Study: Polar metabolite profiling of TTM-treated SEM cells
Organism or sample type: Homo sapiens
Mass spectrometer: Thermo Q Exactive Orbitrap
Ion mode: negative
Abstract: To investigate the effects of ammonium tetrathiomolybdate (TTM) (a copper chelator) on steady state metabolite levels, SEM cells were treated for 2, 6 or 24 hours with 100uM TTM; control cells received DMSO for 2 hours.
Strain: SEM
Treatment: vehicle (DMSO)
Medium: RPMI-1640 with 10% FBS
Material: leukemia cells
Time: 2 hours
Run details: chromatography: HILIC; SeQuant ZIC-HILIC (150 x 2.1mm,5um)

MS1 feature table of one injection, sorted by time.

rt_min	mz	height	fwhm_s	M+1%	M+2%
3.15	233.066	2.3e5	14	-	-
3.16	283.045	6.1e5	5	-	-
3.16	170.009	4.7e5	14	-	-
3.16	343.067	4.7e5	27	-	-
3.16	247.045	4.5e5	22	-	-
3.16	317.087	4.1e5	24	-	-
3.16	107.061	3.8e5	11	-	-
3.16	158.046	3.6e5	10	-	-
3.16	276.044	3.6e5	12	-	-
3.16	198.990	3.5e5	32	-	-
3.16	426.992	3.2e5	7	-	-
3.16	271.065	3.1e5	29	-	-
3.16	71.014	2.9e5	21	-	-
3.16	793.545	2.4e5	9	-	-
3.18	89.024	8.3e5	12	-	-
3.18	886.855	7.8e5	16	-	-
3.20	135.056	2.1e6	22	-	-
3.20	788.547	6.1e5	25	-	-
3.20	552.933	5.1e5	11	-	-
3.20	179.991	4.6e5	61	-	-
3.20	274.983	3.4e5	17	-	-
3.22	209.009	2.8e6	14	-	-
3.22	380.055	9.0e5	18	-	-
3.22	411.963	7.5e5	23	-	-
3.22	153.987	7.5e5	11	-	-
3.22	87.045	5.4e5	20	-	-
3.22	366.979	5.3e5	12	-	-
3.22	332.005	4.7e5	15	-	-
3.22	149.994	3.6e5	18	-	-
3.22	97.983	3.1e5	9	-	-
3.22	148.023	2.8e5	64	-	-
3.24	159.066	4.6e5	14	-	-
3.24	449.920	4.2e5	13	-	-
3.26	121.040	2.1e6	21	-	-
3.26	113.024	6.7e5	60	-	-
3.26	335.017	5.0e5	24	-	-
3.26	347.034	3.6e5	10	-	-
3.28	876.866	1.6e6	16	48	-
3.28	135.030	8.8e5	88	-	-
3.28	120.009	7.3e5	79	-	-
